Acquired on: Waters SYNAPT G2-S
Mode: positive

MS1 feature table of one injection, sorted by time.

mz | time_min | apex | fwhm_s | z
166.134 | 12.56 | 4.1e2 | 104 | -
192.112 | 12.56 | 4.0e2 | 56 | -
464.862 | 12.56 | 2.8e2 | 56 | -
127.087 | 12.56 | 2.8e2 | 48 | -
630.793 | 12.56 | 2.7e2 | 33 | -
262.113 | 12.56 | 2.6e2 | 44 | -
354.285 | 12.62 | 9.6e2 | 105 | -
107.062 | 12.62 | 5.2e2 | 53 | -
166.109 | 12.62 | 4.5e2 | 157 | -
250.178 | 12.62 | 4.4e2 | 88 | -
402.357 | 12.62 | 3.9e2 | 168 | -
761.569 | 12.62 | 3.8e2 | 31 | -
307.188 | 12.62 | 3.5e2 | 33 | -
786.816 | 12.62 | 3.3e2 | 28 | -
444.246 | 12.62 | 3.3e2 | 28 | -
180.079 | 12.62 | 3.0e2 | 56 | -
273.132 | 12.62 | 2.9e2 | 31 | -
125.108 | 12.70 | 1.6e3 | 233 | -
139.098 | 12.70 | 8.1e2 | 152 | -
656.798 | 12.70 | 5.4e2 | 31 | -
274.168 | 12.70 | 5.2e2 | 45 | -
366.140 | 12.70 | 4.7e2 | 33 | -
400.215 | 12.70 | 4.2e2 | 40 | -
190.134 | 12.70 | 4.0e2 | 164 | -
258.139 | 12.70 | 3.7e2 | 44 | -
231.098 | 12.70 | 3.6e2 | 25 | -
180.067 | 12.70 | 3.5e2 | 49 | -
577.244 | 12.70 | 3.3e2 | 76 | -
338.341 | 12.70 | 2.8e2 | 20 | -
132.080 | 12.70 | 2.7e2 | 36 | -
375.214 | 12.76 | 1.5e3 | 247 | -
175.132 | 12.76 | 9.0e2 | 76 | -
164.119 | 12.76 | 8.0e2 | 84 | -
280.096 | 12.76 | 4.9e2 | 85 | -
113.071 | 12.76 | 4.1e2 | 104 | -
289.068 | 12.76 | 4.0e2 | 185 | -
126.066 | 12.76 | 3.5e2 | 28 | -
121.077 | 12.76 | 2.8e2 | 48 | -
345.185 | 12.76 | 2.8e2 | 28 | -
218.141 | 12.76 | 2.7e2 | 43 | -
299.219 | 12.76 | 1.8e2 | 28 | -
151.123 | 12.84 | 5.9e2 | 41 | -
178.135 | 12.84 | 5.8e2 | 36 | -
172.154 | 12.84 | 4.4e2 | 48 | -
421.144 | 12.84 | 4.1e2 | 28 | -
177.139 | 12.84 | 2.6e2 | 40 | -
141.984 | 12.84 | 2.5e2 | 25 | -
494.817 | 12.84 | 2.2e2 | 31 | -
218.108 | 12.89 | 9.6e2 | 76 | -
781.148 | 12.89 | 5.4e2 | 25 | -
259.154 | 12.89 | 4.9e2 | 56 | -
780.146 | 12.89 | 4.6e2 | 25 | -
347.132 | 12.89 | 3.8e2 | 20 | -
203.128 | 12.89 | 3.5e2 | 28 | -
160.087 | 12.89 | 3.2e2 | 23 | -
758.220 | 12.95 | 1.6e3 | 36 | 1
138.103 | 12.95 | 1.5e3 | 177 | -
163.098 | 12.95 | 1.1e3 | 101 | -
162.103 | 12.95 | 1.1e3 | 250 | -
165.103 | 12.95 | 4.4e2 | 56 | -
202.135 | 12.95 | 2.7e2 | 28 | -
206.191 | 12.95 | 2.6e2 | 16 | -
137.108 | 13.03 | 1.2e3 | 105 | -
109.077 | 13.03 | 1.0e3 | 245 | -
779.148 | 13.03 | 5.6e2 | 28 | -
204.125 | 13.03 | 4.1e2 | 92 | -
172.097 | 13.03 | 2.8e2 | 44 | -
467.204 | 13.09 | 2.7e3 | 23 | -
399.178 | 13.09 | 1.7e3 | 23 | -
415.153 | 13.09 | 1.0e3 | 28 | -
333.094 | 13.09 | 7.0e2 | 129 | -
149.083 | 13.09 | 6.9e2 | 40 | -
220.112 | 13.09 | 5.9e2 | 93 | -
103.076 | 13.09 | 5.5e2 | 64 | -
187.144 | 13.09 | 4.5e2 | 112 | -
445.223 | 13.09 | 4.2e2 | 16 | -
234.893 | 13.17 | 1.4e3 | 32 | -
259.915 | 13.17 | 1.3e3 | 41 | -
107.967 | 13.17 | 1.0e3 | 40 | -
243.941 | 13.17 | 9.0e2 | 32 | -
831.680 | 13.17 | 7.3e2 | 28 | -
185.115 | 13.17 | 7.3e2 | 65 | -
285.131 | 13.17 | 5.6e2 | 45 | -
301.140 | 13.17 | 4.8e2 | 41 | -
130.159 | 13.17 | 4.7e2 | 36 | -
105.954 | 13.23 | 2.9e3 | 96 | -
174.939 | 13.23 | 2.8e3 | 17 | -
248.870 | 13.23 | 2.5e3 | 28 | -
216.923 | 13.23 | 2.4e3 | 20 | -
352.897 | 13.23 | 2.4e3 | 20 | -
368.871 | 13.23 | 2.4e3 | 20 | -
310.913 | 13.23 | 2.3e3 | 17 | -
146.981 | 13.23 | 2.2e3 | 24 | -
420.885 | 13.23 | 1.9e3 | 20 | -
656.791 | 13.23 | 1.8e3 | 17 | -
384.845 | 13.23 | 1.4e3 | 13 | -
614.810 | 13.23 | 1.3e3 | 17 | -
452.832 | 13.23 | 1.2e3 | 17 | -
112.896 | 13.23 | 1.1e3 | 36 | -
139.915 | 13.23 | 9.2e2 | 53 | -
250.868 | 13.23 | 8.5e2 | 49 | -
672.766 | 13.23 | 8.4e2 | 13 | -
370.869 | 13.23 | 8.2e2 | 28 | -
275.889 | 13.23 | 8.1e2 | 17 | -
740.752 | 13.23 | 7.9e2 | 13 | -
479.851 | 13.23 | 7.4e2 | 21 | -
114.894 | 13.23 | 6.8e2 | 65 | -
157.084 | 13.23 | 6.0e2 | 92 | -
303.104 | 13.23 | 6.0e2 | 125 | -
453.847 | 13.23 | 6.0e2 | 25 | -
845.695 | 13.23 | 5.8e2 | 92 | -
327.904 | 13.23 | 5.5e2 | 21 | -
264.844 | 13.23 | 5.2e2 | 17 | -
386.841 | 13.23 | 4.8e2 | 25 | -
606.780 | 13.23 | 4.0e2 | 28 | -
158.097 | 13.31 | 2.7e3 | 12 | -
148.087 | 13.31 | 2.1e3 | 61 | -
776.794 | 13.31 | 2.0e3 | 17 | -
387.137 | 13.31 | 1.4e3 | 17 | -
136.113 | 13.31 | 1.2e3 | 91 | -
178.123 | 13.31 | 7.7e2 | 93 | -
835.755 | 13.31 | 5.1e2 | 33 | -
213.111 | 13.37 | 2.8e3 | 237 | -
138.973 | 13.43 | 2.5e3 | 12 | -
143.981 | 13.43 | 2.5e3 | 12 | -
112.968 | 13.43 | 2.5e3 | 16 | -
116.973 | 13.43 | 1.9e3 | 25 | -
133.064 | 13.43 | 1.8e3 | 20 | -
110.009 | 13.43 | 1.8e3 | 20 | -
141.935 | 13.43 | 1.5e3 | 20 | -
138.980 | 13.43 | 1.4e3 | 12 | -
174.091 | 13.43 | 7.2e2 | 33 | -
156.890 | 13.51 | 2.0e3 | 16 | -
197.917 | 13.51 | 1.6e3 | 13 | -
213.889 | 13.51 | 1.5e3 | 16 | -
114.964 | 13.51 | 1.4e3 | 36 | -
154.968 | 13.51 | 8.9e2 | 13 | -
153.949 | 13.51 | 3.8e2 | 33 | -
139.964 | 13.56 | 6.2e2 | 41 | -
125.955 | 13.56 | 4.4e2 | 21 | -
177.129 | 13.56 | 3.3e2 | 36 | -
150.936 | 13.56 | 3.3e2 | 28 | -
111.969 | 13.64 | 2.0e3 | 49 | -
127.980 | 13.64 | 8.5e2 | 36 | -
140.996 | 13.64 | 3.7e2 | 36 | -
258.886 | 13.70 | 8.0e2 | 48 | -
115.980 | 13.70 | 7.8e2 | 33 | -
295.836 | 13.70 | 4.8e2 | 51 | -
201.888 | 13.78 | 1.5e3 | 56 | -
145.930 | 13.78 | 7.8e2 | 20 | -
219.897 | 13.78 | 7.2e2 | 48 | -
219.933 | 13.78 | 5.9e2 | 23 | -
127.972 | 13.78 | 5.3e2 | 28 | -
347.816 | 13.78 | 4.1e2 | 36 | -
275.889 | 13.84 | 1.9e3 | 36 | -
303.884 | 13.84 | 1.1e3 | 36 | -
192.930 | 13.84 | 9.2e2 | 59 | -
392.816 | 13.84 | 7.4e2 | 35 | -
116.976 | 13.84 | 7.2e2 | 28 | -
217.860 | 13.84 | 6.8e2 | 31 | -
238.936 | 13.84 | 5.4e2 | 16 | -
408.853 | 13.84 | 4.1e2 | 56 | -
160.964 | 13.84 | 4.0e2 | 41 | -
187.405 | 13.84 | 3.5e2 | 35 | -
104.959 | 13.84 | 3.1e2 | 28 | -
201.866 | 13.84 | 2.4e2 | 47 | -
116.928 | 13.84 | 2.0e2 | 28 | -
172.977 | 13.89 | 2.7e3 | 56 | -
262.857 | 13.89 | 2.5e3 | 39 | -
131.951 | 13.89 | 2.4e3 | 56 | -
411.755 | 13.89 | 1.1e3 | 52 | -
136.463 | 13.89 | 7.7e2 | 23 | -
172.863 | 13.89 | 5.3e2 | 47 | -
242.884 | 13.89 | 4.1e2 | 28 | -
256.861 | 13.89 | 3.6e2 | 39 | -
251.898 | 13.89 | 3.3e2 | 20 | -
122.969 | 13.89 | 3.3e2 | 15 | -
233.915 | 13.89 | 2.9e2 | 43 | -
186.957 | 13.89 | 2.7e2 | 39 | -
249.398 | 13.89 | 2.4e2 | 28 | -
135.993 | 13.97 | 1.5e3 | 56 | -
188.938 | 13.97 | 1.0e3 | 72 | -
150.915 | 13.97 | 1.0e3 | 71 | -
218.868 | 13.97 | 8.5e2 | 31 | -
367.827 | 13.97 | 8.1e2 | 52 | -
196.410 | 13.97 | 5.8e2 | 24 | -
310.937 | 13.97 | 5.8e2 | 56 | -
179.938 | 13.97 | 4.2e2 | 43 | -
193.937 | 13.97 | 4.1e2 | 59 | -
273.896 | 13.97 | 3.6e2 | 20 | -
325.870 | 13.97 | 3.6e2 | 59 | -
240.392 | 13.97 | 3.5e2 | 44 | -
348.892 | 13.97 | 3.3e2 | 33 | -
143.961 | 13.97 | 3.2e2 | 28 | -
122.061 | 13.97 | 2.5e2 | 23 | -
189.935 | 13.97 | 2.4e2 | 28 | -
342.183 | 13.97 | 2.2e2 | 15 | -
234.862 | 14.03 | 1.2e3 | 48 | -
276.885 | 14.03 | 6.8e2 | 47 | -
210.408 | 14.03 | 5.7e2 | 36 | -
110.961 | 14.03 | 5.7e2 | 60 | -
145.106 | 14.03 | 5.6e2 | 24 | -
453.783 | 14.03 | 5.0e2 | 23 | -
408.789 | 14.03 | 3.8e2 | 23 | -
155.960 | 14.03 | 3.4e2 | 51 | -
383.212 | 14.03 | 2.5e2 | 24 | -
464.745 | 14.03 | 2.4e2 | 52 | -
229.881 | 14.03 | 2.2e2 | 23 | -
197.909 | 14.11 | 1.3e3 | 67 | -
194.941 | 14.11 | 4.9e2 | 36 | -
166.934 | 14.11 | 4.2e2 | 36 | -
234.943 | 14.11 | 4.0e2 | 36 | -
149.960 | 14.11 | 3.5e2 | 36 | -
174.940 | 14.11 | 3.3e2 | 47 | -
223.962 | 14.11 | 3.0e2 | 28 | -
409.758 | 14.11 | 3.0e2 | 36 | -
226.910 | 14.11 | 2.9e2 | 28 | -
297.834 | 14.11 | 2.4e2 | 43 | -
252.829 | 14.11 | 1.6e2 | 21 | -
166.959 | 14.16 | 3.4e2 | 72 | -
156.967 | 14.16 | 2.8e2 | 36 | -
181.916 | 14.16 | 2.2e2 | 36 | -
149.907 | 14.24 | 9.0e2 | 79 | -
385.838 | 14.24 | 8.6e2 | 36 | -
168.918 | 14.24 | 5.6e2 | 47 | -
273.888 | 14.30 | 7.3e2 | 36 | -
219.930 | 14.30 | 6.1e2 | 31 | -
255.944 | 14.30 | 3.4e2 | 43 | -
270.886 | 14.30 | 3.0e2 | 28 | -
131.974 | 14.30 | 2.8e2 | 20 | -
174.129 | 14.30 | 2.1e2 | 24 | -
197.927 | 14.30 | 2.0e2 | 23 | -
261.899 | 14.30 | 1.8e2 | 28 | -
220.934 | 14.36 | 4.4e2 | 60 | -
169.916 | 14.36 | 3.0e2 | 51 | -
238.939 | 14.36 | 2.6e2 | 36 | -
135.044 | 14.36 | 2.3e2 | 31 | -
270.920 | 14.36 | 1.5e2 | 24 | -
365.825 | 14.43 | 3.7e2 | 36 | -
153.919 | 14.43 | 2.5e2 | 28 | -
412.798 | 14.49 | 1.8e2 | 36 | -
248.905 | 14.57 | 2.7e2 | 32 | -
226.953 | 14.57 | 2.5e2 | 31 | -
205.417 | 14.63 | 1.9e2 | 24 | -
